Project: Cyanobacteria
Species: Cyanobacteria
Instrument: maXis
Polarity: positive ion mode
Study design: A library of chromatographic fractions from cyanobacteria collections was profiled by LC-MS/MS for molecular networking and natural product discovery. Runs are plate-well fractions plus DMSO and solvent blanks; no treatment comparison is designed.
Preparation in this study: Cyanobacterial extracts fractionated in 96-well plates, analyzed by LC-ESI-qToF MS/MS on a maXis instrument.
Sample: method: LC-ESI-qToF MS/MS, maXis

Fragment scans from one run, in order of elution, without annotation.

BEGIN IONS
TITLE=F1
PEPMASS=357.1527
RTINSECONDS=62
124.1095 64
170.9463 71
200.8656 84
226.9502 57
277.2212 62
280.8701 85
288.9173 48
289.9231 57
294.1303 67
295.9046 100
312.8588 77
322.2397 72
338.3312 61
339.1518 62
354.3838 66
355.2716 79
END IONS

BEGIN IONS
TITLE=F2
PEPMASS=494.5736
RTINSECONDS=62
107.0831 20
120.0784 16
128.0697 19
142.9383 19
148.9759 17
152.0673 17
183.0509 18
221.2091 18
226.9480 29
245.1818 17
249.9260 18
270.3132 39
271.3192 18
272.3383 18
306.0734 20
317.1968 22
354.2190 23
357.1442 100
358.1458 29
362.9267 19
371.1765 21
373.8347 18
417.1483 18
425.1331 99
426.1365 17
427.1971 17
429.1171 18
430.9560 25
434.2761 18
446.1551 23
457.9585 21
466.3116 56
467.3232 27
492.2895 23
492.3408 21
492.5518 18
END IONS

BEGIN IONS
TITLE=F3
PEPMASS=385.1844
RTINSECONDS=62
306.2545 71
307.2026 76
317.2003 98
318.2079 69
320.2527 71
342.1309 81
382.3372 64
383.1602 100
383.2804 53
END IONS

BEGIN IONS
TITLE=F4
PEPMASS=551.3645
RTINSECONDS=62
107.0851 45
141.1521 47
162.0508 42
171.0634 38
174.1332 36
199.0980 37
200.0996 44
216.0971 73
243.2844 43
258.1100 35
259.1438 35
279.1100 39
331.1775 45
331.2227 40
357.1416 35
362.9211 47
371.1650 35
385.1697 40
389.3312 34
417.2744 34
461.2278 36
463.2246 44
464.2147 40
465.2464 56
476.2307 36
477.2302 34
478.2220 34
480.2434 36
484.1597 34
492.5473 35
494.5725 39
533.2557 52
548.3826 100
548.4367 40
549.2505 38
549.3745 38
END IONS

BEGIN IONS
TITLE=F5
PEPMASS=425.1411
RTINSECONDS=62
101.0014 7
130.1548 8
197.0280 7
208.9451 8
211.0477 8
288.9242 8
347.1783 9
356.8761 8
357.1450 100
357.2333 9
358.1443 12
359.1523 8
371.1650 8
372.2202 7
375.1551 8
383.1315 7
385.1751 31
386.1832 25
386.2271 7
398.1699 7
422.2413 8
423.2829 13
423.3829 8
END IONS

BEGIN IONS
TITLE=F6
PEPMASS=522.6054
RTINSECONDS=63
125.0539 22
127.0359 20
154.9923 17
183.2075 22
186.1855 22
221.9679 19
231.0256 25
241.1259 20
243.1234 17
249.9170 22
270.3144 27
271.3142 67
284.1071 23
327.3372 26
371.1598 29
372.1594 21
385.1754 100
386.1778 42
387.1715 24
389.1311 18
421.1709 18
422.2295 19
435.2396 20
453.1617 64
454.1629 44
455.1471 36
457.1320 19
465.3833 17
481.3967 19
519.2673 24
519.3177 38
519.3785 21
519.9888 21
520.2766 20
520.3882 19
520.4291 20
END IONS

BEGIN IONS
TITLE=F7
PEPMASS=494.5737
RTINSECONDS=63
104.9132 24
128.0683 62
142.0500 21
147.1211 25
158.9647 47
222.2349 23
225.1611 24
226.9508 41
240.2736 21
242.2797 58
268.3040 31
270.3128 45
271.3314 25
288.9145 25
324.1975 24
331.2849 22
348.3406 22
357.1485 41
358.1500 34
359.1513 24
362.9179 34
389.1866 24
404.2302 26
412.2897 23
425.1363 100
426.1402 52
430.2587 25
466.3162 63
466.3928 30
468.3420 22
469.1219 57
491.0431 22
491.3272 48
492.2876 25
492.5721 29
492.6674 22
END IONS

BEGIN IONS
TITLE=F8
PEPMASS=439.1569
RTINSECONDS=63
161.1049 4
225.8695 4
226.9506 3
252.0959 4
302.8649 4
337.7243 3
358.1445 4
365.2878 5
370.8321 4
371.1607 100
371.2346 3
372.1628 36
373.1598 20
374.1532 4
385.1411 4
385.1744 3
389.1833 4
390.1570 5
398.7268 6
413.1793 3
431.2212 4
436.2440 4
436.3116 4
437.2533 3
437.2946 10
END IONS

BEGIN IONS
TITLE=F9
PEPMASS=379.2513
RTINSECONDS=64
96.1232 62
105.0685 61
138.0974 56
319.2297 52
362.2812 55
363.3807 61
364.2462 61
376.3086 58
377.1706 100
377.2667 64
377.3089 62
377.3958 56
END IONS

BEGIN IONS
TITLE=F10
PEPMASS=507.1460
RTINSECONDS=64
146.1196 9
177.0901 6
196.0462 6
225.1581 7
230.1068 6
243.1278 9
266.2865 6
270.3193 9
275.1246 7
276.1953 7
288.1369 6
316.0534 6
320.0075 6
357.1286 6
370.1502 6
371.1592 100
372.1633 9
373.1122 9
373.1662 9
430.3372 6
437.1476 9
437.2142 6
439.1483 54
440.1453 15
440.2199 9
441.1541 10
442.1485 6
451.3981 8
457.1419 6
460.1629 13
463.1275 6
467.1152 6
467.8339 7
482.1481 6
483.1273 9
505.2973 7
END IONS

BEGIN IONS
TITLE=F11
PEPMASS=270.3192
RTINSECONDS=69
191.9626 82
193.9199 61
208.1836 79
209.9650 100
210.9640 74
222.9593 74
252.9687 74
254.2460 72
255.1799 75
268.1180 67
268.2919 65
END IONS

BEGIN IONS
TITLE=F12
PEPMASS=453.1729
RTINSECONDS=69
197.9624 6
264.8235 5
267.2322 6
317.2130 7
349.3180 5
371.1574 18
372.1621 7
382.1313 6
382.2987 4
383.1691 9
385.1764 100
386.1794 39
387.1364 24
387.1792 5
388.1386 10
403.1945 12
404.1898 5
405.1828 5
442.1844 7
450.2440 6
450.3051 6
451.3002 14
451.3544 12
451.4190 4
END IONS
